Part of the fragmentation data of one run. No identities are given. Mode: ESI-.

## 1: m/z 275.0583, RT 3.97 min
59.0133 | 33; 71.0134 | 33; 85.0071 | 33; 89.0269 | 67; 115.0203 | 100
157.0324 | 100; 185.0346 | 33; 187.0393 | 100; 203.0389 | 33; 215.0257 | 33

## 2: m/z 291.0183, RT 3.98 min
43.0025 | 20; 61.9903 | 20; 74.0262 | 60; 89.0189 | 20; 98.0227 | 40
98.0575 | 20; 109.0435 | 20; 111.0289 | 40; 111.0556 | 20; 112.0291 | 20
113.0711 | 100; 115.0203 | 40; 143.0786 | 20; 149.0732 | 40; 150.0579 | 60
155.0805 | 40; 156.9427 | 40; 156.9479 | 20; 167.0895 | 40; 180.0569 | 80
187.0700 | 40; 199.0067 | 20; 199.0622 | 20; 199.0820 | 40; 201.0177 | 20
254.9568 | 40

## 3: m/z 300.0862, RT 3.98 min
61.9914 | 7; 78.9123 | 7; 87.0558 | 7; 88.0353 | 7; 113.0711 | 7
115.0188 | 100; 115.0309 | 20; 130.0847 | 34; 154.0464 | 7; 155.0840 | 7
157.1275 | 7; 158.0642 | 7; 159.9814 | 7; 167.0768 | 7; 169.0971 | 14
172.0388 | 7; 185.1665 | 14; 199.0721 | 7; 199.1772 | 20; 199.1911 | 14
209.9604 | 7; 216.0675 | 20; 243.8774 | 7; 256.1923 | 7; 300.0827 | 7

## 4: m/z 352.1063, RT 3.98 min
61.9814 | 5; 89.0216 | 11; 92.9281 | 5; 95.0189 | 5; 95.9732 | 5
111.0334 | 5; 115.0173 | 16; 130.0206 | 5; 130.0815 | 5; 137.0393 | 5
165.0380 | 5; 180.0381 | 5; 180.0645 | 11; 192.0457 | 5; 193.0713 | 16
219.0083 | 5; 236.0634 | 5; 240.0024 | 5; 284.1024 | 16; 309.0947 | 100
310.0984 | 5; 316.1803 | 11; 316.8578 | 5

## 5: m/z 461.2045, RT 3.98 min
127.0496 | 67; 187.1027 | 33; 236.0763 | 33; 258.1120 | 67; 309.0897 | 100
309.1021 | 100; 342.1685 | 33; 342.1918 | 33; 425.2699 | 33; 461.1992 | 67

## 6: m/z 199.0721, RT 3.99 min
41.9994 | 67; 43.0006 | 33; 59.0144 | 67; 74.0274 | 67; 98.0589 | 33
113.0681 | 33; 116.9300 | 67; 161.8405 | 67; 162.8431 | 100; 163.8380 | 67
164.8304 | 67

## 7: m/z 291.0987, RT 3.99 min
41.9985 | 33; 72.0508 | 33; 74.0226 | 67; 85.0446 | 67; 89.0202 | 33
91.0186 | 67; 91.0280 | 67; 98.0283 | 33; 111.0541 | 67; 113.0771 | 100
125.0681 | 33; 127.0243 | 33; 128.0335 | 67; 149.0801 | 67; 150.0510 | 33
155.0735 | 33; 156.9444 | 67; 167.0804 | 33; 180.0475 | 33; 187.0681 | 67
199.0820 | 100; 201.0257 | 33; 211.1042 | 33; 219.0145 | 33; 233.0549 | 33

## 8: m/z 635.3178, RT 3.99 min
152.9948 | 5; 241.0157 | 3; 307.2570 | 7; 315.0495 | 8; 443.2506 | 7
571.2955 | 3; 591.2620 | 3; 623.3204 | 100; 624.3101 | 4; 635.3157 | 35

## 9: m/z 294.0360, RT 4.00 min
91.0160 | 2; 95.0272 | 4; 114.0534 | 2; 115.0234 | 2; 119.0424 | 4
122.0367 | 11; 147.0302 | 15; 149.0424 | 2; 150.0287 | 4; 158.0413 | 2
162.0408 | 7; 174.0388 | 2; 190.0337 | 4; 191.0423 | 2; 192.0496 | 100
236.0743 | 2

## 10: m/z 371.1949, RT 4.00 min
59.0144 | 100; 74.0238 | 50; 91.0186 | 50; 111.0497 | 50; 129.0595 | 50
129.0739 | 100; 143.1207 | 50; 145.0536 | 50; 199.1792 | 50; 214.1510 | 50
252.1734 | 50; 285.1907 | 100

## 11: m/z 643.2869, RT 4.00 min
152.9966 | 5; 241.0114 | 8; 305.2481 | 9; 315.0446 | 6; 327.2238 | 5
327.2416 | 3; 619.3593 | 3; 621.3016 | 100; 622.2897 | 8; 643.2776 | 50

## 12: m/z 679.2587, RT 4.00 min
214.8384 | 6; 241.0179 | 11; 305.2383 | 6; 315.0396 | 6; 390.9948 | 6
555.9841 | 6; 556.0073 | 11; 597.2910 | 6; 619.2824 | 17; 619.3104 | 17
620.2828 | 6; 621.2946 | 100; 622.2968 | 11; 622.3107 | 6; 643.2705 | 11
643.2848 | 6; 643.3026 | 11; 645.2999 | 28

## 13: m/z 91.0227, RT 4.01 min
43.0080 | 100

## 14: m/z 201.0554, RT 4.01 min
42.9988 | 26; 59.0155 | 21; 61.9870 | 3; 89.0256 | 13; 89.0348 | 3
114.0219 | 3; 115.0234 | 100; 116.0232 | 3; 116.0716 | 6; 164.8395 | 3
165.8351 | 3

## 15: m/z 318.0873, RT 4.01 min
61.9848 | 20; 97.9310 | 20; 113.0726 | 20; 115.0173 | 100; 153.0922 | 20
187.0393 | 40; 189.0394 | 40; 199.0702 | 20; 217.0415 | 20; 318.0872 | 20

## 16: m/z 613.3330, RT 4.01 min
152.9949 | 67; 158.0572 | 67; 192.0438 | 100; 192.0535 | 67; 232.1057 | 33
236.0354 | 100; 241.0049 | 33; 245.1233 | 33; 297.2780 | 100; 315.0322 | 67
315.0546 | 33; 350.1420 | 33; 407.2191 | 67; 433.2672 | 33; 437.2570 | 33

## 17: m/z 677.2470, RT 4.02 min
152.9931 | 6; 315.0421 | 6; 433.2730 | 6; 599.2947 | 6; 613.3000 | 19
613.3209 | 68; 613.3592 | 6; 614.3444 | 13; 619.2929 | 100; 620.2969 | 19
641.3618 | 6; 641.3867 | 6; 677.2430 | 19

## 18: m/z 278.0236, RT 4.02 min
61.9870 | 3; 84.0408 | 3; 89.0083 | 21; 91.0213 | 100; 115.0143 | 3
116.0201 | 3; 171.0174 | 3; 187.0373 | 6; 220.1806 | 3

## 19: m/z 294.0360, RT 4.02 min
91.0226 | 13; 147.0284 | 4; 192.0534 | 100; 236.0785 | 4

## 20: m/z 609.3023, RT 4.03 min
152.9896 | 3; 222.9959 | 3; 241.0047 | 8; 291.2280 | 6; 293.2409 | 8
315.0495 | 8; 419.2554 | 6; 429.2082 | 3; 519.1653 | 3; 597.4177 | 3
599.3082 | 100; 599.3357 | 86; 600.3062 | 6; 607.2772 | 14; 607.3048 | 6
607.3291 | 6; 609.2941 | 97

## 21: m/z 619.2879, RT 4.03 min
152.9965 | 8; 241.0135 | 5; 259.2465 | 1; 303.2284 | 15; 304.2447 | 1
315.0495 | 5; 333.0574 | 1; 439.2217 | 3; 440.2147 | 1; 609.2941 | 1
611.3005 | 3; 611.3317 | 1; 612.3188 | 1; 617.3429 | 1; 617.3638 | 1
619.2820 | 100

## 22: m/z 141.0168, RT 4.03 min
59.0122 | 100

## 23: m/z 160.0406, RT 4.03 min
59.0122 | 67; 61.9881 | 100; 100.9222 | 33; 116.9269 | 33

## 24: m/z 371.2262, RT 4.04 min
59.0068 | 50; 74.0189 | 50; 74.0274 | 100; 88.0392 | 50; 100.0011 | 50
123.0586 | 100; 125.0713 | 50; 130.0815 | 100; 169.1026 | 50; 185.0537 | 50
199.1811 | 50; 207.0408 | 50; 371.2267 | 50

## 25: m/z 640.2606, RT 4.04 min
580.2369 | 40; 580.2505 | 20; 592.2532 | 20; 602.2184 | 20; 602.2460 | 20
610.2239 | 40; 622.2228 | 20; 622.2614 | 20; 640.2516 | 100

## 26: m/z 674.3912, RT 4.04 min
242.7814 | 8; 348.1595 | 8; 597.3044 | 24; 597.3284 | 8; 598.2904 | 16
599.3082 | 100; 600.3165 | 41; 601.3084 | 8; 617.2312 | 8; 657.2657 | 16

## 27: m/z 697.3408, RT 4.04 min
431.0237 | 39; 597.2906 | 13; 597.3044 | 13; 598.3007 | 26; 599.3151 | 100
600.2924 | 13; 600.3130 | 26; 657.2729 | 26; 674.2256 | 13; 674.3606 | 26
674.3861 | 13; 674.4153 | 26; 675.4009 | 13

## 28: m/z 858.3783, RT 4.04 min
598.3110 | 40; 599.3219 | 100; 600.3096 | 20; 600.3268 | 40; 674.3715 | 20
697.2403 | 20; 697.2849 | 20; 697.3293 | 20; 697.3442 | 40; 858.3840 | 60

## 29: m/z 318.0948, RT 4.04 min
89.0242 | 25; 91.0253 | 75; 100.0391 | 25; 115.0218 | 100; 157.0325 | 50
187.0450 | 75; 192.0554 | 25; 217.0539 | 75; 217.0621 | 25; 217.0746 | 25

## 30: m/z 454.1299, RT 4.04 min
115.0233 | 33; 155.0560 | 33; 156.0287 | 33; 187.0412 | 100; 220.0680 | 33
229.0949 | 100; 241.0964 | 33; 259.1018 | 100; 289.1146 | 100; 318.0796 | 33
356.1040 | 67

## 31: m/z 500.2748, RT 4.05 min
154.0568 | 33; 185.0556 | 33; 229.0906 | 67; 456.2577 | 33; 470.2477 | 67
470.2690 | 67; 500.2717 | 100

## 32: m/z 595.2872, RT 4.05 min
78.9560 | 1; 78.9635 | 1; 152.9948 | 7; 220.0597 | 1; 236.0785 | 1
241.0048 | 4; 269.2530 | 1; 279.2351 | 9; 315.0445 | 6; 415.2143 | 4
433.2290 | 1; 534.2896 | 3; 535.2709 | 1; 564.2945 | 3; 585.2946 | 10
585.3422 | 1; 586.3013 | 3; 593.4131 | 3; 595.2801 | 100

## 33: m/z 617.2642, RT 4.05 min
152.9966 | 3; 281.2463 | 8; 315.0470 | 2; 417.2296 | 2; 597.2977 | 100
598.3043 | 7; 617.2592 | 3

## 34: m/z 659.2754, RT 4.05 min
152.9931 | 5; 240.9917 | 5; 281.2534 | 11; 315.0321 | 5; 417.2296 | 5
597.3045 | 100; 598.2630 | 5; 598.2939 | 16; 599.2945 | 11; 599.3186 | 11
601.3257 | 11; 617.2557 | 22; 617.3081 | 5

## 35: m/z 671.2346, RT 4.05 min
152.9966 | 4; 585.2912 | 7; 597.3045 | 100; 598.3043 | 7; 599.2808 | 4
617.2418 | 4; 659.2775 | 4

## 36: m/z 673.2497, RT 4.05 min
597.3045 | 100; 599.2808 | 12; 599.3117 | 74; 600.3235 | 13; 673.2556 | 6

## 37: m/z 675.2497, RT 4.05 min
597.2599 | 7; 597.3011 | 13; 597.3320 | 7; 599.3186 | 100; 600.2787 | 7
600.3304 | 13; 601.2844 | 7; 601.3395 | 7; 640.3975 | 13; 673.3394 | 7

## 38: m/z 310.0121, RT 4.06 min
59.0133 | 7; 89.0255 | 26; 92.0228 | 7; 95.0203 | 7; 107.0194 | 7
122.0397 | 13; 147.0318 | 42; 150.0269 | 20; 158.0554 | 7; 162.0408 | 20
190.0278 | 7; 191.0422 | 13; 192.0496 | 100

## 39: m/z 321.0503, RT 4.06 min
59.0101 | 8; 61.9892 | 47; 89.0043 | 8; 91.0200 | 55; 162.9489 | 17
192.0535 | 100; 220.0472 | 8; 236.0569 | 8

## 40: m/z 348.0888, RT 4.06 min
91.0280 | 100; 94.9231 | 16; 147.0318 | 16; 192.0476 | 66

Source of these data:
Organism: Homo sapiens
MS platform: ABI Sciex 6600 TripleTOF
Strain: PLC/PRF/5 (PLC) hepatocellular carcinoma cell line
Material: Cultured cells
Genotype: wild type
This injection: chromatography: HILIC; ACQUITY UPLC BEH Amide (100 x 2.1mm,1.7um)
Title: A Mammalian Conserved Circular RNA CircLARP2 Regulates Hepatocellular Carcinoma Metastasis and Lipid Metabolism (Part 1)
